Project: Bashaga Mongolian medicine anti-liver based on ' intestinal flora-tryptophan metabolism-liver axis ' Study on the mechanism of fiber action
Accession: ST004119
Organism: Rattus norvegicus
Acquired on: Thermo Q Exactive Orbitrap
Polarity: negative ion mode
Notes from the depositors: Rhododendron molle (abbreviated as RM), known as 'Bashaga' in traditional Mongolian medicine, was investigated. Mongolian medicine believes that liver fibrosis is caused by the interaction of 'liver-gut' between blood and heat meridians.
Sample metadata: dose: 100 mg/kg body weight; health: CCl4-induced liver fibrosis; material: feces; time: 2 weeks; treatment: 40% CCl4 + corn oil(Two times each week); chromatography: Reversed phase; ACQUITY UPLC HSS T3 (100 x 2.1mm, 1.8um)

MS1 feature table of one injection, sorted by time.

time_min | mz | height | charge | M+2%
1.60 | 171.945 | 1.7e5 | - | -
1.60 | 178.071 | 1.7e5 | - | -
1.60 | 274.013 | 1.6e5 | - | -
1.60 | 280.104 | 1.6e5 | - | -
1.60 | 253.013 | 1.6e5 | - | -
1.60 | 268.086 | 1.4e5 | - | -
1.60 | 221.077 | 1.4e5 | - | -
1.60 | 364.010 | 1.4e5 | - | -
1.60 | 262.961 | 1.3e5 | - | -
1.60 | 231.967 | 1.3e5 | - | -
1.60 | 211.001 | 1.2e5 | - | -
1.60 | 286.954 | 1.1e5 | - | -
1.60 | 321.962 | 1.1e5 | - | -
1.60 | 175.024 | 1.0e5 | - | -
1.60 | 225.018 | 9.0e4 | - | -
1.60 | 356.146 | 8.7e4 | - | -
1.60 | 187.019 | 8.3e4 | - | -
1.60 | 221.023 | 8.0e4 | - | -
1.60 | 347.075 | 7.9e4 | - | -
1.60 | 136.909 | 7.8e4 | - | -
1.60 | 426.161 | 7.5e4 | - | -
1.60 | 250.093 | 7.2e4 | - | -
1.60 | 285.028 | 7.0e4 | - | -
1.60 | 170.045 | 6.9e4 | - | -
1.60 | 209.023 | 6.8e4 | - | -
1.60 | 152.001 | 6.7e4 | - | -
1.60 | 237.061 | 6.2e4 | - | -
1.60 | 178.883 | 6.2e4 | - | -
1.60 | 264.961 | 5.9e4 | - | -
1.60 | 283.939 | 5.7e4 | - | -
1.60 | 206.996 | 5.7e4 | - | -
1.60 | 316.893 | 5.5e4 | - | -
1.60 | 257.034 | 5.3e4 | - | -
1.60 | 232.093 | 5.2e4 | - | -
1.60 | 426.125 | 4.7e4 | - | -
1.60 | 125.898 | 4.2e4 | - | -
1.60 | 148.909 | 4.2e4 | - | -
1.60 | 291.120 | 3.6e4 | - | -
1.60 | 181.917 | 3.2e4 | - | -
1.63 | 149.044 | 4.9e5 | - | -
1.63 | 247.962 | 3.4e5 | - | -
1.63 | 237.933 | 3.0e5 | - | -
1.63 | 179.001 | 2.4e5 | - | -
1.63 | 309.887 | 2.4e5 | - | -
1.63 | 311.884 | 2.1e5 | - | -
1.63 | 187.860 | 1.5e5 | - | -
1.63 | 291.952 | 1.4e5 | - | -
1.63 | 277.904 | 1.3e5 | - | -
1.63 | 224.023 | 1.2e5 | - | -
1.63 | 349.010 | 1.1e5 | - | -
1.63 | 293.968 | 9.6e4 | - | -
1.63 | 239.930 | 9.5e4 | - | -
1.63 | 126.904 | 9.2e4 | - | -
1.63 | 212.023 | 7.0e4 | - | -
1.63 | 237.098 | 5.6e4 | - | -
1.63 | 233.077 | 5.5e4 | - | -
1.63 | 179.996 | 5.2e4 | - | -
1.63 | 299.985 | 3.4e4 | - | -
1.63 | 190.071 | 3.4e4 | - | -
1.67 | 222.829 | 4.6e5 | - | -
1.67 | 224.826 | 4.3e5 | - | -
1.67 | 139.006 | 4.2e5 | - | -
1.67 | 498.115 | 3.2e5 | - | -
1.67 | 380.924 | 2.6e5 | - | -
1.67 | 382.921 | 2.2e5 | - | -
1.67 | 344.947 | 2.0e5 | - | -
1.67 | 169.017 | 2.0e5 | - | -
1.67 | 407.096 | 1.5e5 | - | -
1.67 | 459.045 | 1.2e5 | - | -
1.67 | 282.029 | 1.0e5 | - | -
1.67 | 255.018 | 8.7e4 | - | -
1.67 | 207.007 | 8.3e4 | - | -
1.67 | 264.953 | 8.2e4 | - | -
1.67 | 384.918 | 7.3e4 | - | -
1.67 | 321.130 | 6.6e4 | - | -
1.67 | 219.062 | 5.8e4 | - | -
1.67 | 250.998 | 5.7e4 | - | -
1.67 | 180.980 | 5.7e4 | - | -
1.67 | 222.044 | 4.5e4 | - | -
1.67 | 170.832 | 4.5e4 | - | -
1.67 | 361.010 | 4.1e4 | - | -
1.67 | 264.072 | 3.6e4 | - | -
1.67 | 158.938 | 3.5e4 | - | -
1.67 | 298.060 | 3.5e4 | - | -
1.67 | 464.188 | 3.3e4 | - | -
1.70 | 387.114 | 5.3e5 | 1 | -
1.70 | 161.045 | 5.1e5 | 1 | -
1.70 | 266.088 | 4.7e5 | 1 | -
1.70 | 188.997 | 4.0e5 | - | -
1.70 | 346.944 | 1.4e5 | - | -
1.70 | 284.947 | 1.3e5 | - | -
1.70 | 173.056 | 1.2e5 | - | -
1.70 | 362.989 | 1.2e5 | - | -
1.70 | 300.039 | 1.2e5 | - | -
1.70 | 484.016 | 1.1e5 | - | -
1.70 | 259.986 | 9.4e4 | - | -
1.70 | 205.028 | 9.4e4 | - | -
1.70 | 203.067 | 8.3e4 | - | -
1.70 | 441.034 | 8.2e4 | - | -
1.70 | 308.971 | 8.1e4 | - | -
